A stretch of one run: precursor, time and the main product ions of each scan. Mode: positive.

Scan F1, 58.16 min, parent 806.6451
mz_values = [264.2676, 262.2521, 184.0726, 252.2676, 250.2519, 282.2781, 280.2624, 95.0852];
intensity_values = [10000, 5737, 3640, 1799, 1079, 1014, 492, 477];

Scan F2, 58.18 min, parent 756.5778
mz_values = [615.5928, 697.4990, 614.5919, 613.7111, 391.3053, 738.6484, 657.6901, 658.6058, 737.7729, 390.3356, 575.7492];
intensity_values = [10000, 2693, 2181, 1150, 773, 557, 515, 503, 493, 418, 414];

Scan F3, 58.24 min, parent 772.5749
mz_values = [631.5441, 632.2511, 729.5775];
intensity_values = [10000, 1025, 815];

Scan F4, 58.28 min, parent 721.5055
mz_values = [581.6023, 184.0640, 705.6772, 663.6101, 579.5999, 580.6616, 704.7831, 677.7288];
intensity_values = [10000, 1958, 1788, 1726, 1226, 1105, 912, 586];

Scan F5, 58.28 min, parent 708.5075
mz_values = [552.3303, 608.3923, 496.2675, 551.3271, 495.2642, 664.4554, 607.3891];
intensity_values = [10000, 7485, 4858, 3025, 2544, 1969, 1250];

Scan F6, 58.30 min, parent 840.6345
mz_values = [184.0227, 840.6443, 655.6141, 764.7578, 184.9666, 782.8530];
intensity_values = [10000, 3455, 2373, 780, 469, 434];

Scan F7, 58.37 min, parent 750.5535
mz_values = [608.5962, 609.5909, 607.5945, 606.6904, 707.5457];
intensity_values = [10000, 4993, 3623, 2380, 467];

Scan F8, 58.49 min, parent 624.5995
mz_values = [566.6995, 606.7138, 607.6883, 548.6281, 579.6335, 512.3217, 283.3538, 239.0288, 437.2802, 155.0130, 498.8184, 451.2982, 248.1800, 551.4650, 561.6526, 562.8716, 578.1194, 567.4617, 533.5294, 453.4736, 568.1913, 159.1726];
intensity_values = [10000, 6509, 3506, 2942, 1959, 1110, 895, 891, 856, 793, 723, 709, 662, 646, 634, 623, 598, 527, 518, 503, 495, 491];

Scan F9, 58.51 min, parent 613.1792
mz_values = [358.0666, 357.0662, 356.0691, 149.0444, 355.0688, 287.0057, 285.0086, 221.0835, 286.0086, 222.0842, 300.0610, 301.0577, 288.0059, 223.0800, 239.0940, 403.9809, 299.0606, 283.0476, 282.0504, 240.0944, 402.9815, 151.0411];
intensity_values = [10000, 8545, 8037, 4434, 4170, 3918, 3643, 3621, 3604, 2467, 2163, 2018, 2007, 1960, 1815, 1798, 1620, 1492, 1401, 1353, 1255, 1230];

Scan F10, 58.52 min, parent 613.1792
mz_values = [594.7357, 595.7904, 329.3402, 357.1073, 577.8579];
intensity_values = [10000, 9937, 1196, 801, 400];

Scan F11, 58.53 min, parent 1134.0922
mz_values = [1115.9908, 503.4124, 415.4792, 464.9970, 1087.8156, 739.5117, 499.1569, 506.9946, 850.5399, 483.2026, 252.2653, 745.4749, 445.4964, 1046.0530, 912.0184, 481.0857, 676.3492, 336.1431, 977.6740, 529.2314, 885.7765, 1117.4348];
intensity_values = [10000, 4932, 2854, 2649, 2400, 2361, 2351, 2294, 2183, 1775, 1681, 1654, 1613, 1576, 1567, 1561, 1528, 1478, 1214, 1024, 977, 956];

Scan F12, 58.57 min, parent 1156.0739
mz_values = [589.5901, 590.6365, 588.5557, 1123.8354, 527.0797, 697.6344, 1137.6752, 334.3243, 529.2673, 505.4797, 943.5691, 998.7655, 1014.7465, 607.9010, 545.4127, 705.3137, 531.4659, 486.4925, 508.3951, 759.6667, 429.3879, 795.5602];
intensity_values = [10000, 6968, 5288, 2100, 1824, 1807, 1787, 1354, 1168, 1136, 1053, 1040, 1003, 955, 938, 818, 790, 760, 713, 703, 593, 536];

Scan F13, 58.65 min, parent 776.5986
mz_values = [733.5963, 392.3050, 758.7452, 385.3159, 184.1434, 635.4546, 678.7948, 704.7612, 466.3727, 163.9800, 294.1023, 690.3176, 734.8174, 483.2381, 414.3427, 653.6002];
intensity_values = [10000, 7441, 4695, 4363, 2539, 1433, 767, 735, 714, 668, 662, 565, 514, 509, 436, 406];

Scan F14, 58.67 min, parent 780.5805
mz_values = [390.2708, 600.7034, 618.6018, 393.3440, 392.3120, 762.5986, 639.5497, 391.4063, 394.3037, 387.4353, 388.2879, 389.4220, 602.7272];
intensity_values = [10000, 7764, 6748, 5767, 5439, 5288, 3906, 3657, 3066, 1870, 1724, 1472, 731];

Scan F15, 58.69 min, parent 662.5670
mz_values = [607.5442, 606.8990, 598.4207, 563.4014, 211.1437, 281.1967, 495.4469, 608.2113, 323.3526, 350.2235];
intensity_values = [10000, 8836, 3342, 3058, 2833, 2424, 2017, 1396, 1056, 633];

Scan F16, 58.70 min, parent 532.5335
mz_values = [265.2711, 264.2678, 266.2744, 532.5347, 309.2970];
intensity_values = [10000, 5083, 4580, 3330, 654];

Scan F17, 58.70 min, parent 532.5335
mz_values = [265.2787, 264.2631, 266.2755];
intensity_values = [10000, 4822, 4121];

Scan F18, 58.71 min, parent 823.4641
mz_values = [184.0726, 682.5830, 185.0764, 341.3044];
intensity_values = [10000, 1635, 1188, 480];

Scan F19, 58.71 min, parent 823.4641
mz_values = [682.7744, 183.9988, 763.7563, 805.7047, 725.4254, 693.6486, 677.6631, 764.6553, 681.6992, 464.3545, 806.6505, 804.9531];
intensity_values = [10000, 2543, 1306, 1274, 937, 751, 733, 696, 673, 612, 475, 436];

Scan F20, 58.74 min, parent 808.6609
mz_values = [184.0726, 185.0761, 264.2679, 186.0763];
intensity_values = [10000, 1064, 834, 715];

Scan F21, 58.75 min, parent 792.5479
mz_values = [612.6172, 630.6986, 611.6283, 264.2048, 263.1764, 610.6324, 265.1812, 614.7366, 262.2242, 629.6371, 266.2262, 613.6837];
intensity_values = [10000, 3726, 2671, 1680, 1226, 1224, 1164, 1152, 1093, 1073, 603, 426];

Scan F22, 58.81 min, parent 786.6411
mz_values = [294.2447, 184.0045, 296.3378, 743.7085, 503.1922];
intensity_values = [10000, 1297, 1026, 549, 536];

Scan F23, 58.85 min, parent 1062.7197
mz_values = [424.2672, 498.3969, 641.6965, 1044.8064, 412.2108, 436.1761, 479.1942, 814.5607, 1002.9174, 766.7927, 625.5560, 464.8150, 486.3874, 480.2896, 468.3590, 603.5488, 427.3399, 378.3038, 1041.8107, 414.2326, 249.0230, 420.2875];
intensity_values = [10000, 7871, 6997, 5479, 5210, 1973, 1572, 1487, 1354, 1196, 1128, 1057, 1055, 1029, 1027, 950, 934, 867, 831, 825, 819, 757];

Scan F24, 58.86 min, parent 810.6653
mz_values = [751.5493, 627.6560, 183.9707, 792.8795, 669.7516, 630.7039, 648.7921];
intensity_values = [10000, 1944, 1659, 594, 546, 457, 454];

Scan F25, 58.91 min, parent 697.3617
mz_values = [323.2556, 680.3361, 339.9605, 305.2604, 679.6116, 311.2776, 599.5726];
intensity_values = [10000, 6230, 2727, 1808, 1384, 781, 521];

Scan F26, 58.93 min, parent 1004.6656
mz_values = [948.7191, 786.6407, 219.0983, 986.8186, 550.4258, 892.5581, 834.6071, 730.5513, 820.5792, 384.2762, 808.4766, 494.3344, 602.3381, 674.3892, 836.5459, 568.4647, 752.5056, 985.9333, 444.2405, 651.4838, 640.4431, 666.6701];
intensity_values = [10000, 4661, 2856, 2698, 2644, 1986, 1899, 1719, 1713, 1332, 1285, 1220, 1215, 1171, 989, 943, 851, 833, 580, 529, 520, 517];

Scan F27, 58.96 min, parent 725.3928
mz_values = [627.3815, 681.5553, 627.9827, 483.4680, 409.3829, 499.4007, 603.7751, 328.9364, 707.7000, 682.7421, 453.2945, 364.1262, 292.1360, 425.4322, 653.4066, 563.9448, 624.4347, 443.7872];
intensity_values = [10000, 4226, 2512, 1818, 1145, 1129, 1056, 1028, 860, 847, 688, 565, 533, 520, 503, 502, 449, 407];

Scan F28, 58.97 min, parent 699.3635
mz_values = [682.3038, 323.3722, 325.3899, 342.0607, 324.3385, 305.3645, 340.0756, 341.0814, 680.7170, 307.3236];
intensity_values = [10000, 6831, 4399, 1637, 1515, 1262, 1211, 930, 886, 744];

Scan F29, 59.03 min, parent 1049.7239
mz_values = [665.6388, 1031.8542, 865.2173, 973.7968, 423.2263, 1006.6617, 1041.1260, 585.6318, 599.4974, 907.8689, 688.8029, 296.2707, 651.7205, 300.2286, 906.7034, 1014.2375, 975.9764, 277.1081, 740.8510, 525.5211, 990.7069, 938.8661];
intensity_values = [10000, 6995, 6270, 3120, 2930, 2781, 2747, 2693, 2658, 2431, 2420, 2391, 2323, 2250, 2225, 2203, 2189, 2109, 2100, 2059, 2046, 2005];

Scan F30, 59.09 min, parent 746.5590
mz_values = [605.5669, 184.0121];
intensity_values = [10000, 3511];

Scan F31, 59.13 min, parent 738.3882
mz_values = [695.6013, 592.7169, 558.5194, 640.5675, 576.4900, 264.2787, 521.4725, 679.4851, 614.6451, 482.5176, 615.6602, 591.8646, 721.4039, 613.6743, 400.3040, 187.0097, 706.0748, 409.2386, 618.6769, 675.5731, 459.0715, 479.5224];
intensity_values = [10000, 5634, 3853, 3714, 3693, 2573, 2290, 2244, 2226, 2128, 2060, 1922, 1912, 1809, 1729, 1713, 1633, 1586, 1312, 1300, 1264, 1214];

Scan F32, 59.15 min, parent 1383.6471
mz_values = [757.5073, 1365.2527, 1022.8842, 1366.1074, 1280.3157, 1242.8671, 756.8896, 609.6339, 797.6233, 592.6483, 637.4386, 760.5482, 518.6161, 772.5668, 1298.2047, 731.6519, 618.4233, 1023.7239, 689.5560, 1296.6555, 713.3756, 866.7312];
intensity_values = [10000, 7684, 7502, 5910, 5833, 5602, 5553, 5308, 5042, 4703, 4612, 4398, 4104, 3884, 3866, 3842, 3702, 3656, 3607, 3548, 3546, 3536];

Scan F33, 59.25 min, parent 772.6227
mz_values = [184.0303, 713.6606, 712.5808, 508.5345, 631.7859, 504.5433, 674.6766];
intensity_values = [10000, 8105, 2070, 930, 843, 677, 444];

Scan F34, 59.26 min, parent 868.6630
mz_values = [183.9936, 184.9737, 185.9980, 661.7185, 683.6600, 770.6890, 781.7843, 208.0176, 583.4156];
intensity_values = [10000, 2517, 773, 690, 646, 576, 564, 474, 417];

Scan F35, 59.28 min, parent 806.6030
mz_values = [497.3452, 551.3710, 498.3796];
intensity_values = [10000, 3903, 638];

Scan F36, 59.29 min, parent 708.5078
mz_values = [663.6139, 565.8755, 524.6271, 469.4374, 611.6497, 621.8920, 523.3770, 265.2287, 311.1329, 515.4255, 253.2279, 184.0138, 301.3271, 441.3689, 367.2656, 323.3958, 676.3555, 422.3749, 467.0715, 603.8505, 161.1041, 185.0502];
intensity_values = [10000, 3369, 3106, 2751, 2438, 2113, 2095, 1946, 1849, 1714, 1712, 1587, 1403, 1322, 1251, 1241, 1147, 1088, 1081, 1059, 912, 899];

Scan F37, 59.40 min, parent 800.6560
mz_values = [757.6726, 782.6194, 282.2371, 547.4554, 655.5480, 663.6246, 449.3505, 764.3713, 507.2203, 184.0152, 185.0942, 740.6434, 620.9853, 508.4603, 633.5696, 410.4794, 677.5334, 638.7253, 659.4906, 714.1663, 509.3206, 676.8032];
intensity_values = [10000, 3746, 2364, 2083, 2034, 2019, 1669, 1668, 1585, 1543, 1164, 1162, 1150, 1145, 885, 861, 749, 745, 741, 676, 664, 659];

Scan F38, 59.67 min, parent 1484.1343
mz_values = [781.6043, 782.6823, 392.2462, 780.6385, 393.2289, 1032.8729, 390.2276, 389.2728, 705.5903, 704.5319, 955.9586, 1031.9802, 956.8954, 640.5890, 706.5530, 639.5900, 563.7547, 394.2982, 763.6930];
intensity_values = [10000, 5737, 5366, 4775, 2114, 1536, 1373, 1334, 1320, 1262, 1039, 1022, 887, 885, 826, 655, 594, 593, 465];

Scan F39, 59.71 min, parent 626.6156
mz_values = [608.6377, 563.6867, 581.6620, 342.3235, 609.4985, 549.5890, 340.3881, 521.6026, 269.1032, 339.7213, 568.9516, 220.9962, 590.7939, 596.7012, 535.5361, 219.1709, 239.2914, 507.5284, 582.5477, 483.1923, 367.3407, 580.9908];
intensity_values = [10000, 6411, 6001, 2404, 2251, 1624, 1589, 1562, 1554, 1449, 1163, 965, 934, 877, 858, 833, 782, 753, 726, 615, 559, 516];

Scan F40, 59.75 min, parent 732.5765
mz_values = [184.0727, 368.3228, 369.3258, 367.3194, 340.2919];
intensity_values = [10000, 3164, 2129, 1445, 407];

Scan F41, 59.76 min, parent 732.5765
mz_values = [184.0987, 368.3419, 635.6408, 365.3654, 713.7142, 436.6904, 392.9075, 509.3761, 304.1636, 714.7994, 501.5083, 454.5382, 367.2896, 439.3436, 408.4203, 465.4258, 676.3156, 589.7592, 570.2582, 307.1080, 633.6277, 369.3707];
intensity_values = [10000, 4693, 4229, 3236, 2619, 2523, 2388, 1927, 1734, 1599, 1484, 1478, 1400, 1225, 1178, 1143, 1143, 1076, 1033, 979, 858, 584];

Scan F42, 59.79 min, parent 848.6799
mz_values = [184.0747, 750.6450, 307.2470, 546.4595, 789.7344, 761.5763, 485.3416, 776.8365, 641.7489, 580.4595, 725.7305, 806.6095, 389.2091, 818.7797, 755.4413, 830.9521, 595.4105, 805.6940, 677.6122];
intensity_values = [10000, 4422, 3773, 3301, 3219, 3047, 2904, 2676, 2598, 2436, 2275, 2131, 2096, 1866, 1771, 1535, 1497, 1424, 1412];

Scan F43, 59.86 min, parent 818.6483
mz_values = [183.9960, 185.0674, 775.6244, 185.9936];
intensity_values = [10000, 2735, 1308, 1006];

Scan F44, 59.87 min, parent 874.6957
mz_values = [689.7224, 814.4436, 815.5575, 435.3741, 733.6356, 856.8188, 577.4543, 831.6549, 816.5388, 548.2994, 619.5225, 526.4144, 787.5011, 755.8217, 224.0049, 436.4048, 385.4518, 857.9032, 691.6655, 486.4734, 785.7423, 184.0277];
intensity_values = [10000, 8621, 4391, 2818, 2416, 2301, 2183, 1970, 1789, 1553, 1549, 1527, 1520, 1517, 1472, 1421, 1325, 1290, 1125, 1122, 1086, 1000];

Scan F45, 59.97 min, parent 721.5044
mz_values = [465.3370, 685.7006, 551.5996, 380.2244, 559.7266];
intensity_values = [10000, 8671, 8427, 3314, 1208];

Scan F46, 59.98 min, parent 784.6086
mz_values = [686.6493, 643.6611, 604.7001, 622.6836, 488.3119, 725.2734, 183.9802, 725.8806, 603.7845, 621.6524, 566.4852, 519.2111, 766.5680, 602.6501, 738.7408, 641.6373, 625.0270, 487.1757, 672.7075, 661.5137, 532.1307, 628.5690];
intensity_values = [10000, 6558, 4905, 3713, 3506, 3430, 3130, 2106, 2079, 2035, 1450, 1063, 814, 789, 740, 725, 715, 704, 692, 652, 606, 530];

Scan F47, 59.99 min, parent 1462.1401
mz_values = [731.6265, 730.6300, 732.6374, 392.2861, 982.9839, 393.2652, 981.9231, 339.3375, 590.6197, 589.6281, 591.6525, 980.8528, 364.2386, 954.9344, 340.2621, 394.2649, 953.8478];
intensity_values = [10000, 6104, 5283, 3428, 2468, 2108, 1743, 1422, 1365, 1187, 1012, 699, 689, 629, 602, 518, 440];

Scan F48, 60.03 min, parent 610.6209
mz_values = [355.0684, 221.0844, 285.0081, 299.0623, 149.0436, 281.0517, 239.0946, 283.2628, 188.8882, 187.0113, 106.8719, 194.9368, 239.8032, 97.9595, 280.7735, 229.1882];
intensity_values = [10000, 2520, 2064, 1587, 1379, 1023, 1019, 995, 813, 646, 628, 573, 542, 529, 526, 493];

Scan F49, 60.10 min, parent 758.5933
mz_values = [740.9045, 491.5240, 661.5991, 726.8942, 678.9056, 294.3055, 457.5315, 589.6019, 641.9960, 746.3235, 254.1089, 699.6707, 557.4080, 392.4221, 391.3956, 492.4745];
intensity_values = [10000, 8814, 7757, 7073, 5751, 5071, 4856, 4836, 4743, 4407, 3469, 3082, 3023, 2633, 2415, 2257];

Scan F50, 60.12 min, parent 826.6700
mz_values = [184.0729, 685.6118, 164.0079, 783.5254, 120.9659, 685.5088, 487.2196, 185.0768, 684.6031, 95.0854, 335.3294];
intensity_values = [10000, 4741, 1357, 1294, 1090, 913, 817, 682, 588, 559, 435];

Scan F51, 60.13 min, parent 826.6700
mz_values = [685.7007, 826.6658, 783.5585, 684.8973, 683.7664, 808.7932, 703.8329];
intensity_values = [10000, 5552, 3965, 1267, 575, 544, 491];

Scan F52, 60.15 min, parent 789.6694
mz_values = [184.0272, 771.7950, 185.0657, 186.1346];
intensity_values = [10000, 2330, 2037, 425];

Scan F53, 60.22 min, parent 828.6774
mz_values = [687.6874, 785.5459, 810.7617, 769.4858, 685.7505, 184.0634, 705.5898, 686.7429, 811.4260, 786.5468, 414.2371, 665.5511, 648.8341, 666.7648];
intensity_values = [10000, 9604, 9492, 3416, 2710, 2607, 1685, 1584, 1175, 604, 582, 541, 446, 419];

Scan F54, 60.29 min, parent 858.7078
mz_values = [264.2674, 602.5837, 207.9975, 252.2680, 620.5963, 673.5142, 282.2794, 590.5836, 651.5251, 604.6122, 335.9505, 621.5735, 533.7682, 462.3058, 809.6654, 798.8204, 415.3452, 434.9222, 287.9537, 439.8852, 250.1654, 317.0995];
intensity_values = [10000, 3679, 2905, 1768, 1641, 1202, 901, 741, 714, 622, 588, 585, 543, 529, 518, 517, 502, 499, 494, 493, 487, 477];

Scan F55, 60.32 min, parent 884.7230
mz_values = [264.2675, 628.6001, 252.2681, 646.6113, 282.2776, 616.6013, 602.5570, 184.0727, 603.5640, 246.2603, 747.5085, 152.8972, 322.0772, 421.7587];
intensity_values = [10000, 3894, 1581, 1301, 1143, 784, 695, 508, 503, 503, 452, 440, 436, 418];

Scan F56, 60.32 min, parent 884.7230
mz_values = [808.7380, 646.6274, 826.8331, 664.7296];
intensity_values = [10000, 1193, 1095, 465];

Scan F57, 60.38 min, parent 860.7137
mz_values = [784.7043, 675.6333, 783.6837, 802.4386, 762.6926, 842.9004, 785.6489, 621.6124, 773.5446, 653.7922, 622.6499];
intensity_values = [10000, 2253, 1989, 1105, 910, 693, 637, 601, 495, 494, 425];

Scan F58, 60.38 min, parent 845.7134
mz_values = [184.0726, 185.0763, 186.0769, 124.9994];
intensity_values = [10000, 2771, 1903, 634];

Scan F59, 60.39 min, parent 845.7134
mz_values = [845.7197, 184.0588, 506.3632, 765.1752, 828.9750, 653.0190, 647.5133, 789.6047, 467.3188, 523.5158, 488.3188, 813.3779, 713.9520, 683.8748, 569.4728, 401.3707, 185.1927, 507.4715, 593.4611];
intensity_values = [10000, 532, 473, 354, 337, 318, 278, 265, 221, 215, 211, 198, 190, 145, 144, 120, 100, 78, 70];

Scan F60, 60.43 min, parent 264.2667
mz_values = [246.2878, 247.1075, 137.1230, 151.1871, 204.2203, 208.2077, 93.0853, 140.1815, 122.1632, 219.1619, 109.1162, 82.0976];
intensity_values = [10000, 2615, 1054, 928, 775, 772, 588, 569, 555, 524, 517, 420];

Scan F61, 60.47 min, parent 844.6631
mz_values = [183.9815, 185.0674, 186.0088, 506.3964, 826.8535, 466.3248];
intensity_values = [10000, 2258, 1274, 798, 420, 400];

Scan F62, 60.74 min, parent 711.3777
mz_values = [695.1371, 567.0530, 530.4791, 693.9152, 531.4526, 613.7218, 612.7166, 266.2254, 341.0301, 292.2758, 373.0906, 558.9603, 265.2147, 512.3157, 581.9768, 596.1744, 622.4564, 624.1942, 573.6819, 365.2774, 587.6124, 167.0298];
intensity_values = [10000, 6048, 5157, 4349, 4197, 4013, 4011, 3981, 3125, 2744, 2412, 2403, 2341, 2133, 2097, 1907, 1653, 1488, 1421, 1368, 1319, 1263];

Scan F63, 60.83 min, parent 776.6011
mz_values = [635.6677, 392.3194, 634.6855, 385.3430, 758.7347, 633.6755, 652.6361];
intensity_values = [10000, 3000, 1539, 1014, 804, 668, 418];

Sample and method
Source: Mus musculus
MS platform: LTQ Orbitrap Velos
Study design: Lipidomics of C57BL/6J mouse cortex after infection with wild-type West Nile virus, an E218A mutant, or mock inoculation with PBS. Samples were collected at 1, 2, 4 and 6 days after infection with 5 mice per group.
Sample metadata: strain: C57BL/6J; time: 2 days; extract: MPLEx chloroform/methanol, lipid phase; method: LC-MS/MS lipidomics, positive mode, C18 150 mm; material: brain cortex; treatment: West Nile virus E218A mutant
Dataset: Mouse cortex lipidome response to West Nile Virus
